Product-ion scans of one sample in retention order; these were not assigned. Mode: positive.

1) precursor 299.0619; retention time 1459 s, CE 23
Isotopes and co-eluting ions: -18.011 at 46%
299.061 52
216.892 18
202.078 100
184.842 18
159.163 18
159.128 17
58.963 16

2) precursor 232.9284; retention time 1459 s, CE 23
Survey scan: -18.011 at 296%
214.919 28
202.078 100
195.774 29
182.127 25
105.060 26
99.876 25
90.878 24
88.119 28

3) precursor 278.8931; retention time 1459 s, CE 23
202.078 100
177.788 16
52.959 16
51.951 14

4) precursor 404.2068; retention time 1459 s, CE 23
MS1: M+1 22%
213.649 28
202.078 100
161.633 29
108.672 30
108.438 28
56.313 29
50.208 28

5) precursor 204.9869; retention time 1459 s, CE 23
204.987 100
202.078 39
104.095 10
88.978 11
72.877 10

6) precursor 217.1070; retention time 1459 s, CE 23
217.106 100
202.077 72
155.070 19
55.984 14

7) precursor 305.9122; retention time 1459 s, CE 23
202.078 100
197.802 16
188.912 18
129.941 16
98.944 18
56.005 18

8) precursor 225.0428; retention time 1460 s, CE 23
225.043 77
203.081 30
202.078 100

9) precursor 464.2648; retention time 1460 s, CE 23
369.023 27
202.077 100
188.221 31
188.161 27
181.192 28
165.172 30
153.814 24
149.098 24

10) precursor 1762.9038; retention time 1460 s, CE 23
1416.834 23
1306.591 22
1060.654 20
1025.877 28
873.535 20
499.325 24
470.482 25
366.159 18
361.002 21
348.946 22
274.921 24
254.802 18
234.900 21
203.084 23
202.078 100
162.872 24
157.498 19

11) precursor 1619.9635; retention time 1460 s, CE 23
1146.451 30
836.943 28
686.259 23
413.077 22
342.313 22
302.775 25
235.318 21
220.996 29
202.078 100
183.759 22

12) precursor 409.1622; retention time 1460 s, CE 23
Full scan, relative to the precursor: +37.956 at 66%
409.162 75
402.343 21
343.732 23
202.077 100
176.016 20
114.962 16
104.987 19
95.870 18
89.000 18
52.037 17

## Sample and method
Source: Homo sapiens
Mass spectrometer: Thermo Orbitrap Exploris 240
Run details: time: 24 hours post infection; material: cultured fibroblast cells; strain: HFF-hTERT fibroblasts; treatment: HCMV infection (TB40/E-GFP)
Title: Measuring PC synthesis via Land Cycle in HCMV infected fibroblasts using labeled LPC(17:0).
